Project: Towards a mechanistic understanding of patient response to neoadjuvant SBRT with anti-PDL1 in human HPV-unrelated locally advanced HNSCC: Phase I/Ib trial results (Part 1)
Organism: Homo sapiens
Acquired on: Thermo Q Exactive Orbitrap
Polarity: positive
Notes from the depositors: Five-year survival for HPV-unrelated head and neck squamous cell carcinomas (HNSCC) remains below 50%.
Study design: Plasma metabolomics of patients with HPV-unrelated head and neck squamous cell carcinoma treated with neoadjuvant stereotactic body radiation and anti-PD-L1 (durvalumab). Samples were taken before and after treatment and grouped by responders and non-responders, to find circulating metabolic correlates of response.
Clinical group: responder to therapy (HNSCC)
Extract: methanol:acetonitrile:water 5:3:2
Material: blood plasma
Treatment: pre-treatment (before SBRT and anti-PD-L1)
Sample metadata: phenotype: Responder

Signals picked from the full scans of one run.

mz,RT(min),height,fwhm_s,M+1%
99.045,0.80,2.6e5,67,-
103.039,0.80,1.8e5,54,-
112.076,0.80,1.1e5,68,-
101.060,0.80,1.0e5,68,-
177.043,0.80,8.0e4,4,-
98.061,0.80,7.2e4,66,-
285.047,0.80,3.8e4,3,-
121.101,0.80,3.7e4,57,-
192.032,0.80,3.2e4,5,-
215.164,0.80,2.8e4,6,-
166.053,0.81,2.8e5,7,-
129.055,0.81,2.4e5,17,-
713.066,0.81,1.8e5,4,-
338.050,0.81,1.5e5,4,-
711.069,0.81,1.5e5,4,-
715.063,0.81,1.3e5,3,-
340.047,0.81,1.3e5,4,-
154.086,0.81,1.3e5,67,-
255.232,0.81,1.2e5,68,-
336.053,0.81,8.3e4,4,-
179.040,0.81,8.0e4,4,-
717.060,0.81,8.0e4,4,-
709.072,0.81,6.8e4,4,-
342.044,0.81,5.2e4,3,-
113.024,0.81,3.8e4,60,-
81.034,0.81,3.6e4,57,-
89.072,0.81,3.6e4,8,-
176.055,0.81,3.5e4,6,-
171.065,0.81,3.5e4,8,-
341.008,0.81,3.1e4,2,-
182.092,0.81,3.0e4,6,-
181.037,0.81,2.8e4,2,-
208.097,0.81,2.7e4,4,-
109.076,0.81,2.7e4,7,-
112.896,0.81,2.7e4,3,-
287.044,0.81,2.6e4,2,-
169.097,0.81,1.1e5,4,-
133.968,0.81,5.2e4,5,-
226.128,0.81,4.4e4,3,-
231.061,0.81,4.3e4,3,-
